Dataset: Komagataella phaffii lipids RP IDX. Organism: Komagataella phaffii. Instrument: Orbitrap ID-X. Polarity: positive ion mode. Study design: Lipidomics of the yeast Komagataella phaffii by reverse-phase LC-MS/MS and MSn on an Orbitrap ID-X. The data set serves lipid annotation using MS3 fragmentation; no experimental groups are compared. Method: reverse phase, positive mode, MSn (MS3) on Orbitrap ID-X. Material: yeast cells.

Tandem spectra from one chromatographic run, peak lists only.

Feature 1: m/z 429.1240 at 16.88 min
73.1020 : 420
149.0420 : 304
207.1020 : 49
341.0010 : 999
341.3850 : 66
342.2860 : 122

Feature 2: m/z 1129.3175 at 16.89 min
149.0447 : 129
167.0553 : 277
221.0842 : 338
222.0844 : 60
223.0808 : 47
225.0426 : 400
226.0429 : 66
227.0219 : 43
227.0397 : 58
239.0947 : 667
240.0953 : 139
241.0918 : 81
281.0509 : 122
285.0092 : 197
295.1031 : 91
299.0614 : 828
300.0619 : 268
301.0590 : 143
341.0175 : 90
342.0184 : 45
343.0166 : 45
344.9758 : 63
355.0696 : 999
356.0702 : 400
357.0676 : 325
359.0281 : 783
360.0286 : 250
361.0258 : 240
373.0801 : 49
415.0363 : 201
416.0368 : 97
417.0344 : 93
418.9943 : 65
429.0881 : 318
430.0888 : 171
431.0870 : 182

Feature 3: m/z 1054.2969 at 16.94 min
149.0445 : 121
167.0551 : 211
218.1816 : 20
221.0840 : 264
222.0845 : 62
225.0424 : 292
226.0427 : 50
227.0220 : 21
239.0945 : 486
240.0954 : 116
281.0507 : 115
282.0514 : 25
285.0092 : 149
286.0096 : 51
295.1027 : 61
299.0614 : 720
300.0618 : 278
313.1131 : 31
341.0169 : 45
344.9762 : 79
345.9774 : 31
355.0695 : 999
356.0701 : 403
359.0281 : 506
360.0286 : 198
373.0798 : 48
374.0810 : 28
415.0363 : 181
416.0372 : 149
418.9949 : 62
419.9945 : 55
429.0883 : 183
430.0888 : 110
475.0039 : 22
503.1083 : 21
507.3445 : 20

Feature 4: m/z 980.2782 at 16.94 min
102.0646 : 14
119.9261 : 20
120.1074 : 18
149.0444 : 124
158.9791 : 18
158.9882 : 17
167.0551 : 167
221.0841 : 166
225.0425 : 284
227.0217 : 30
239.0945 : 505
251.0069 : 21
281.0509 : 131
285.0093 : 127
295.1029 : 42
299.0615 : 999
327.1553 : 25
341.0179 : 85
344.9769 : 64
355.0699 : 664
359.0283 : 693
373.0797 : 27
415.0368 : 294
418.9947 : 49
429.0888 : 350
503.1080 : 106

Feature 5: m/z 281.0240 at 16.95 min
74.0580 : 52
248.9751 : 216
265.0250 : 654
281.0270 : 999

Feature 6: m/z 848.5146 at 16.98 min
89.0596 : 310
97.0645 : 252
105.0697 : 546
119.0494 : 288
120.8385 : 300
133.0857 : 999
138.8430 : 336
160.1536 : 320
201.8409 : 394
211.0256 : 413
225.1272 : 447
244.2310 : 503
343.1595 : 397
388.9680 : 420
456.9512 : 422
458.8128 : 398
516.5471 : 440
730.1258 : 542

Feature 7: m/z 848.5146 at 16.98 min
251.1890 : 48
261.2010 : 39
275.0930 : 55
355.3400 : 34
373.1350 : 190
381.1801 : 66
445.1570 : 42
505.3320 : 48
533.3310 : 54
548.4360 : 68
549.0041 : 54
550.5110 : 52
551.2530 : 102
567.2551 : 43
570.0690 : 44
574.7421 : 77
576.5730 : 116
577.4821 : 54
595.7581 : 42
601.5780 : 42
637.6750 : 115
644.7971 : 73
670.3441 : 47
699.6090 : 36
709.4561 : 47
727.4520 : 296
743.4640 : 37
780.6960 : 55
787.4000 : 44
792.9090 : 52
812.5100 : 34
825.2470 : 54
830.9020 : 129
831.5911 : 999
831.9600 : 40
832.3130 : 126

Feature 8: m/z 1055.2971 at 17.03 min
149.0446 : 151
167.0550 : 250
221.0840 : 263
222.0845 : 54
223.0810 : 35
225.0424 : 351
226.0424 : 48
227.0222 : 40
227.0393 : 68
239.0944 : 438
240.0952 : 114
241.0917 : 74
281.0508 : 143
285.0092 : 139
286.0099 : 31
287.0071 : 39
295.1032 : 75
299.0613 : 754
300.0619 : 259
301.0590 : 197
341.0173 : 67
344.9760 : 53
355.0696 : 999
356.0704 : 433
357.0677 : 365
359.0283 : 505
360.0283 : 198
361.0267 : 179
415.0367 : 224
416.0365 : 88
417.0342 : 77
418.9956 : 42
429.0884 : 184
430.0879 : 88
431.0872 : 86
656.8019 : 37

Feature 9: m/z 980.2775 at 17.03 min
105.0695 : 20
138.1550 : 19
142.9673 : 18
149.0446 : 96
167.0551 : 213
221.0842 : 161
225.0427 : 250
239.0946 : 411
281.0510 : 145
285.0098 : 112
295.1029 : 46
299.0615 : 999
312.7125 : 27
328.8274 : 28
341.0179 : 114
344.9769 : 82
355.0699 : 685
359.0284 : 750
373.0800 : 56
415.0368 : 269
418.9946 : 31
429.0886 : 362
475.0050 : 38
503.1064 : 71
697.5362 : 33
855.1523 : 31
888.1307 : 30
892.4410 : 27
910.0563 : 27
978.4183 : 35

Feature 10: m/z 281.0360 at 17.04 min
73.0050 : 111
249.2251 : 168
265.0490 : 999
267.1160 : 256

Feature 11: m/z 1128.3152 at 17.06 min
128.9059 : 23
149.0446 : 165
167.0553 : 243
221.0843 : 269
225.0428 : 432
226.0423 : 67
227.0218 : 45
239.0949 : 621
240.0950 : 133
268.9783 : 26
281.0511 : 107
285.0096 : 150
286.0095 : 42
295.1034 : 81
299.0617 : 798
300.0619 : 199
313.1146 : 28
341.0179 : 88
342.0189 : 40
344.9768 : 76
355.0700 : 999
356.0706 : 448
359.0285 : 724
360.0292 : 290
373.0809 : 63
400.9836 : 50
415.0372 : 224
416.0379 : 124
418.9956 : 83
419.9960 : 67
429.0886 : 339
430.0893 : 228
475.0041 : 37
489.0559 : 37
748.5447 : 30
1009.2584 : 31

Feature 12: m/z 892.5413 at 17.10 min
355.1290 : 87
357.1480 : 33
371.1490 : 33
373.0440 : 124
373.3530 : 65
401.1650 : 44
429.9640 : 37
441.1770 : 42
507.1120 : 33
533.3320 : 32
544.3390 : 43
551.2310 : 57
577.4200 : 39
588.2920 : 48
593.2160 : 69
609.4970 : 79
620.6070 : 69
655.3331 : 73
663.4800 : 36
725.3840 : 34
767.0261 : 34
769.7530 : 33
771.4000 : 373
806.9480 : 37
813.4720 : 35
824.7990 : 95
825.2220 : 51
831.4150 : 38
847.5670 : 46
857.4310 : 74
857.8630 : 56
874.5290 : 39
875.5300 : 999
876.1670 : 30
876.6640 : 37
878.1580 : 40

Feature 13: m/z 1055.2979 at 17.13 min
149.0448 : 104
167.0552 : 208
170.9546 : 35
216.1021 : 39
221.0841 : 243
222.0838 : 59
225.0427 : 255
226.0438 : 76
239.0947 : 500
240.0943 : 83
241.0912 : 88
281.0515 : 105
283.0312 : 48
285.0096 : 117
295.1022 : 46
299.0615 : 839
300.0623 : 250
301.0596 : 162
341.0201 : 56
343.0166 : 47
344.9740 : 48
355.0699 : 999
356.0704 : 331
357.0674 : 299
359.0283 : 473
360.0285 : 182
361.0270 : 151
415.0357 : 194
416.0360 : 116
429.0878 : 163
430.0877 : 117
431.0858 : 47
502.9943 : 42
546.5476 : 42
554.5717 : 38
677.8962 : 52

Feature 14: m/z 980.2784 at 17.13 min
149.0446 : 157
167.0551 : 248
221.0840 : 326
225.0425 : 358
239.0947 : 535
281.0505 : 172
285.0092 : 133
295.1029 : 69
299.0616 : 999
302.9850 : 50
319.9898 : 58
335.0984 : 60
341.0171 : 63
344.9758 : 100
355.0698 : 942
359.0282 : 953
373.0809 : 75
409.8847 : 51
415.0359 : 408
415.1286 : 52
418.9941 : 112
429.0884 : 521
475.0007 : 80
503.1078 : 130
892.8869 : 54

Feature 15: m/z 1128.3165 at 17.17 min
149.0446 : 157
167.0552 : 243
221.0840 : 320
222.0842 : 67
225.0427 : 359
226.0425 : 56
227.0219 : 83
239.0946 : 623
240.0956 : 127
281.0509 : 109
285.0093 : 185
286.0092 : 32
288.7918 : 28
295.1030 : 51
299.0616 : 748
300.0620 : 255
313.1141 : 42
317.0617 : 28
337.7297 : 28
341.0179 : 111
344.9762 : 70
355.0699 : 999
356.0702 : 452
359.0284 : 785
360.0289 : 299
373.0795 : 42
375.7915 : 27
400.9852 : 36
415.0365 : 223
416.0367 : 123
418.9957 : 78
419.9961 : 34
429.0886 : 372
430.0894 : 183
489.0567 : 35
507.4504 : 30

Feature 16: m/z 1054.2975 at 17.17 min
113.9463 : 15
148.0384 : 18
149.0446 : 110
150.8664 : 22
167.0552 : 197
208.7898 : 24
221.0844 : 238
224.0865 : 21
225.0426 : 250
227.0217 : 26
239.0947 : 505
281.0511 : 129
285.0092 : 105
295.1034 : 55
299.0616 : 677
302.7676 : 26
341.0184 : 64
344.9767 : 78
355.0699 : 999
355.0907 : 17
359.0286 : 515
373.0804 : 44
415.0372 : 282
418.9974 : 51
429.0888 : 199
493.9095 : 29
503.1095 : 40
578.2658 : 31
790.2535 : 27
922.4455 : 29

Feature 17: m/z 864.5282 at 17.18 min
251.9420 : 89
328.8060 : 74
330.2400 : 73
341.3490 : 63
355.3410 : 49
373.4111 : 82
374.3400 : 57
420.3250 : 50
427.2160 : 47
452.1040 : 51
461.1611 : 47
489.3671 : 51
519.1380 : 52
534.1840 : 83
536.6090 : 53
579.0170 : 85
597.6801 : 111
622.6880 : 77
638.0891 : 95
640.4720 : 154
645.5770 : 56
656.8200 : 47
728.0050 : 109
744.3660 : 999
749.8870 : 54
757.3550 : 80
767.8570 : 52
776.7770 : 88
788.7440 : 75
797.5020 : 65
809.5160 : 70
819.7360 : 59
821.8890 : 124
830.5331 : 240
833.6780 : 100
848.4930 : 871

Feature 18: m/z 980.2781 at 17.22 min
107.1123 : 42
108.9197 : 36
116.8827 : 47
129.0948 : 54
136.9668 : 45
149.0448 : 83
167.0551 : 261
221.0840 : 233
225.0428 : 260
225.9296 : 68
239.0946 : 414
240.0962 : 102
246.9328 : 57
261.7228 : 61
281.0516 : 138
285.0096 : 117
287.2812 : 61
299.0614 : 999
300.0621 : 404
341.0165 : 81
344.9758 : 106
355.0696 : 699
356.0703 : 322
359.0282 : 782
360.0292 : 326
415.0370 : 246
416.0366 : 192
429.0891 : 376
430.0894 : 227
874.0294 : 83

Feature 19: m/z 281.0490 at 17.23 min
210.8450 : 449
249.0730 : 496
264.9000 : 999

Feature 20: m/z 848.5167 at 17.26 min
249.2311 : 23
267.1150 : 21
268.9980 : 23
295.0960 : 37
309.1980 : 28
311.0561 : 26
315.0210 : 24
373.1181 : 54
417.3380 : 56
463.7070 : 20
529.5571 : 27
549.2220 : 29
549.6221 : 145
575.4530 : 93
576.1191 : 39
577.4590 : 247
577.7730 : 47
593.3361 : 49
603.5850 : 32
644.8930 : 27
712.1520 : 67
727.2830 : 166
727.6490 : 92
742.9390 : 47
743.4920 : 35
787.3390 : 34
787.8440 : 25
788.6100 : 32
802.3210 : 32
804.0320 : 25
813.6340 : 47
825.2050 : 30
830.2430 : 21
830.9980 : 35
831.5601 : 999
832.4481 : 98

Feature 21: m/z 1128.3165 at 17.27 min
146.1291 : 33
149.0445 : 174
167.0550 : 245
206.1050 : 34
221.0840 : 292
222.0839 : 78
225.0426 : 385
226.0419 : 89
227.0221 : 46
231.0611 : 34
239.0946 : 697
240.0949 : 125
261.8476 : 38
281.0511 : 112
282.0514 : 59
285.0095 : 196
285.9601 : 38
295.1031 : 45
299.0615 : 819
300.0621 : 273
341.0176 : 132
344.9760 : 59
355.0697 : 999
356.0704 : 440
359.0282 : 703
360.0287 : 331
373.0793 : 56
415.0361 : 150
416.0366 : 75
418.9940 : 43
429.0883 : 362
430.0892 : 213
513.5123 : 37
590.5005 : 46
638.6154 : 44
919.3853 : 41

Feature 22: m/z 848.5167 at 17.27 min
89.0594 : 824
102.0801 : 327
105.0695 : 999
118.0432 : 394
133.0855 : 966
173.1596 : 515
178.1767 : 596
191.1231 : 512
203.1726 : 554
222.1006 : 542
225.1269 : 848
499.4210 : 724
551.1820 : 727
556.2777 : 745
561.2236 : 722
612.7419 : 701
623.5117 : 594

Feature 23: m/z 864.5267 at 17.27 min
248.9760 : 40
251.1360 : 56
295.2300 : 26
311.0580 : 31
329.1381 : 90
353.2331 : 28
373.3760 : 26
415.0910 : 45
419.4961 : 28
445.5181 : 37
477.2970 : 60
517.6320 : 28
524.6720 : 28
563.4890 : 65
564.5000 : 26
564.8350 : 38
565.4830 : 95
566.5811 : 36
578.5800 : 30
604.4681 : 36
611.3480 : 31
639.5080 : 37
660.9440 : 31
680.3940 : 34
699.3101 : 60
728.9421 : 81
743.5050 : 598
744.8270 : 49
753.3671 : 27
758.3401 : 44
760.7590 : 30
804.4910 : 49
818.1850 : 32
829.3600 : 177
829.7420 : 34
847.5200 : 999

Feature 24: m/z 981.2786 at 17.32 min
126.0202 : 52
149.0446 : 187
167.0551 : 194
221.0841 : 236
225.0424 : 286
228.9473 : 62
239.0947 : 454
241.0921 : 82
281.0517 : 121
282.0520 : 66
285.0100 : 70
299.0615 : 999
300.0621 : 208
301.0594 : 190
306.0250 : 72
341.0180 : 92
344.9764 : 109
355.0696 : 580
356.0698 : 229
357.0669 : 178
359.0281 : 749
360.0298 : 217
361.0262 : 274
385.0475 : 69
415.0364 : 191
417.0363 : 122
429.0874 : 170
430.0891 : 103
431.0870 : 108

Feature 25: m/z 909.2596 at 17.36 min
266.9860 : 137
280.9450 : 176
283.0810 : 195
324.9250 : 260
325.9711 : 159
327.0120 : 211
327.9400 : 167
341.1000 : 585
342.0170 : 410
342.9440 : 269
343.9691 : 268
344.9921 : 229
355.0940 : 362
355.6710 : 125
356.1040 : 406
357.1960 : 510
357.8200 : 145
358.2070 : 251
358.9521 : 165
401.1360 : 144
429.0641 : 246
430.0710 : 737
431.1520 : 999
432.1181 : 701
432.8130 : 192
433.1920 : 197
506.1460 : 118
598.0050 : 152
627.5350 : 232
760.5930 : 137
787.3170 : 124
788.4260 : 270
789.4750 : 266
888.0901 : 149
892.4670 : 248
893.4221 : 271

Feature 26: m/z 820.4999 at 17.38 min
329.2721 : 68
357.1200 : 33
385.8911 : 22
417.0840 : 18
430.7790 : 32
433.1890 : 20
463.2610 : 31
477.4831 : 82
480.8351 : 23
497.4850 : 21
504.0860 : 21
505.1691 : 36
521.4200 : 25
548.6000 : 31
564.1461 : 24
595.2661 : 199
611.2990 : 44
616.7081 : 53
617.0790 : 18
635.4060 : 25
681.5480 : 23
683.6300 : 19
684.7040 : 80
697.2330 : 18
698.9250 : 20
699.4650 : 677
700.2950 : 67
752.8980 : 34
784.8511 : 25
785.3930 : 154
785.7890 : 26
802.0700 : 22
802.7420 : 36
803.5350 : 999
804.0460 : 29
805.1230 : 20

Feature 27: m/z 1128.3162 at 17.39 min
149.0445 : 212
167.0550 : 226
221.0839 : 257
222.0840 : 53
225.0424 : 409
226.0429 : 46
227.0217 : 63
239.0944 : 619
240.0948 : 137
281.0511 : 129
285.0089 : 156
286.0094 : 93
299.0613 : 781
300.0612 : 283
324.8387 : 45
340.8040 : 47
341.0177 : 88
344.9770 : 78
345.9767 : 52
355.0461 : 76
355.0695 : 999
356.0703 : 422
359.0280 : 751
360.0285 : 324
373.0805 : 59
415.0369 : 126
416.0378 : 81
418.9951 : 74
429.0880 : 363
430.0880 : 188
540.9534 : 48
573.6366 : 49
623.7341 : 61
763.1718 : 47

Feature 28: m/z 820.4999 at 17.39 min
89.0595 : 952
103.9423 : 328
105.0697 : 611
105.8736 : 309
112.8441 : 295
131.9301 : 385
133.0857 : 999
177.1120 : 607
194.8742 : 468
329.1901 : 743
746.0298 : 584
787.8260 : 573

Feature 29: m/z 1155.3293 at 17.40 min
117.8438 : 584
210.9892 : 711
211.0005 : 688
445.8834 : 999
584.4755 : 813
591.4908 : 922
661.8386 : 850
1130.0468 : 951

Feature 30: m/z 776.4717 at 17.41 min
221.1190 : 19
269.1550 : 23
311.1731 : 49
329.2870 : 38
341.2010 : 29
355.0691 : 57
373.1440 : 34
445.1441 : 28
447.0600 : 19
477.2350 : 53
478.6730 : 30
503.2411 : 31
504.8040 : 19
507.3980 : 18
551.3151 : 239
567.3330 : 35
569.3430 : 19
572.8201 : 44
591.3550 : 56
635.3810 : 27
640.8990 : 65
654.9171 : 30
655.4780 : 691
656.1980 : 45
669.2260 : 31
669.5570 : 18
699.5940 : 31
708.9890 : 32
741.4130 : 230
741.8920 : 25
757.7550 : 38
758.1851 : 38
759.4730 : 999
759.9060 : 82
760.4290 : 52
761.4990 : 24

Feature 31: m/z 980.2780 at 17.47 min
281.0530 : 533
295.0791 : 45
298.8130 : 47
324.9700 : 265
326.9810 : 218
341.0261 : 534
341.8320 : 17
342.1421 : 13
345.0150 : 24
355.0690 : 539
359.0251 : 26
369.1800 : 33
384.8960 : 19
400.9131 : 14
411.8470 : 15
415.1030 : 200
429.1050 : 999
429.9570 : 30
475.6740 : 11
502.3981 : 40
503.0830 : 562
504.1880 : 12
549.9160 : 10
583.9340 : 11
664.5590 : 10
844.7110 : 18
912.0970 : 12
912.6290 : 16
957.1680 : 33
963.5790 : 71

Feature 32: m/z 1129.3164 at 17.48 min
113.9887 : 40
129.1441 : 38
135.0547 : 45
149.0445 : 160
167.0551 : 288
221.0839 : 263
225.0426 : 457
227.0399 : 67
239.0947 : 674
240.0952 : 76
281.0508 : 164
285.0099 : 125
295.1024 : 98
299.0614 : 773
300.0613 : 257
301.0592 : 162
341.0183 : 77
355.0697 : 999
356.0701 : 408
357.0677 : 349
359.0281 : 802
360.0281 : 229
361.0253 : 205
415.0359 : 246
416.0400 : 89
417.0367 : 61
429.0887 : 212
430.0896 : 168
431.0869 : 165
510.0413 : 66
874.4965 : 60
906.2693 : 66

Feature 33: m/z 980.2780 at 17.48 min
122.9846 : 33
127.1121 : 33
149.0444 : 137
167.0551 : 157
174.8900 : 39
221.0841 : 134
225.0424 : 290
239.0945 : 479
281.0510 : 117
285.0095 : 137
299.0612 : 999
337.9662 : 41
341.0179 : 123
355.0451 : 77
355.0694 : 735
359.0280 : 645
369.1229 : 50
415.0361 : 228
429.0878 : 443
450.9424 : 40
503.1074 : 84
503.3823 : 44
524.4719 : 52
534.5537 : 47
541.4984 : 48
563.6069 : 43
601.9304 : 44
634.6954 : 48
683.8633 : 45
722.7750 : 46
839.6824 : 42
841.4039 : 47
856.5618 : 46

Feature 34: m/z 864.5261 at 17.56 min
251.2800 : 29
311.3400 : 38
313.0980 : 40
327.1971 : 71
329.1520 : 86
397.3701 : 47
420.8650 : 34
432.9550 : 29
476.9020 : 40
477.2250 : 179
522.1700 : 38
531.9480 : 29
549.1960 : 24
567.5050 : 52
614.2640 : 23
638.8210 : 23
639.3340 : 169
640.1170 : 58
655.6421 : 25
660.7060 : 25
697.2560 : 24
699.2330 : 26
699.6730 : 53
728.6470 : 67
728.9920 : 44
741.6660 : 41
743.5660 : 999
796.1251 : 32
796.7140 : 31
803.7450 : 33
812.7880 : 40
829.4630 : 183
847.5900 : 823
847.9550 : 40
848.3550 : 32
849.2191 : 24

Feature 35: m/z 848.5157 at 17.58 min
89.0595 : 390
105.0697 : 602
133.0854 : 932
176.1030 : 530
177.1118 : 999
241.2070 : 681
398.7828 : 660
590.0015 : 684
765.5356 : 774

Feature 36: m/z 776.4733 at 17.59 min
253.1260 : 23
281.0531 : 36
295.3640 : 28
297.2711 : 22
329.0601 : 34
371.1990 : 70
419.2600 : 21
429.8610 : 29
433.3370 : 22
436.6941 : 36
463.4201 : 29
477.2320 : 50
504.7830 : 20
507.7010 : 26
551.2870 : 173
551.9840 : 20
567.4860 : 35
591.4450 : 78
595.2750 : 25
639.4220 : 20
640.0530 : 21
640.7291 : 95
653.1761 : 25
654.8220 : 28
655.3990 : 999
656.2371 : 81
660.0361 : 21
699.8041 : 26
708.8170 : 80
741.4011 : 195
741.7230 : 40
742.1401 : 33
758.3710 : 40
759.1281 : 73
759.5360 : 842
760.1660 : 62

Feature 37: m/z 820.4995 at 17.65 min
251.2190 : 62
265.0001 : 33
313.1651 : 24
326.8351 : 23
329.1850 : 65
371.1020 : 24
373.1570 : 54
417.1421 : 45
477.2340 : 22
477.6861 : 31
480.8051 : 58
493.8590 : 22
520.3930 : 26
539.3330 : 26
548.8170 : 54
549.5950 : 25
566.8710 : 41
595.4540 : 147
611.3870 : 36
616.7260 : 50
617.9050 : 22
626.9080 : 25
655.4020 : 126
681.4901 : 33
684.7950 : 153
699.3810 : 796
699.9031 : 26
741.5120 : 22
752.7410 : 33
760.6430 : 31
774.5810 : 25
785.3880 : 290
785.7861 : 143
802.8101 : 147
803.5220 : 999
804.0470 : 22

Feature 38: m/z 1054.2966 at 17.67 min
103.0615 : 20
120.0868 : 24
120.9926 : 21
122.9992 : 24
149.0447 : 133
167.0552 : 199
170.0363 : 27
221.0842 : 176
225.0428 : 273
235.0940 : 32
239.0950 : 429
239.9048 : 36
243.0785 : 31
281.0515 : 106
285.0094 : 109
295.1031 : 42
299.0617 : 750
341.0187 : 66
344.9766 : 81
355.0700 : 999
359.0287 : 586
373.0806 : 62
394.4155 : 36
415.0372 : 269
418.9952 : 69
429.0887 : 197
457.7852 : 33
503.1054 : 42
565.8319 : 36

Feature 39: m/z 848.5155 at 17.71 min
253.1090 : 41
309.1580 : 55
311.1360 : 75
356.0910 : 48
373.1730 : 135
403.4010 : 40
417.1901 : 116
424.0140 : 40
441.3390 : 47
444.9810 : 52
445.3230 : 66
501.4030 : 44
505.3061 : 44
549.3130 : 58
565.4640 : 50
584.7090 : 49
595.3010 : 62
681.3040 : 45
683.4761 : 75
699.3340 : 76
709.3130 : 47
711.7510 : 43
712.9410 : 83
725.0090 : 44
727.4340 : 435
727.8791 : 39
746.1230 : 41
780.1500 : 68
780.9081 : 96
787.5670 : 91
788.7460 : 90
813.3990 : 52
813.7631 : 98
830.8921 : 227
831.3880 : 999
831.7421 : 991

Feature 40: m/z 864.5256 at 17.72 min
269.1261 : 29
271.3421 : 32
295.1591 : 54
310.9751 : 31
329.1640 : 107
329.7131 : 31
371.3501 : 42
373.2801 : 76
402.1930 : 36
463.2931 : 27
477.2621 : 127
524.9200 : 30
567.9990 : 27
592.9391 : 28
611.4431 : 35
639.3880 : 30
660.9280 : 30
727.8370 : 47
728.6461 : 36
735.4191 : 52
743.4401 : 642
743.8751 : 75
746.3080 : 34
779.9230 : 35
787.9190 : 29
794.9060 : 45
803.6280 : 45
804.5790 : 51
828.7230 : 31
829.4241 : 95
829.7520 : 50
841.5560 : 27
843.6340 : 42
846.5491 : 48
847.6021 : 999
848.6241 : 27
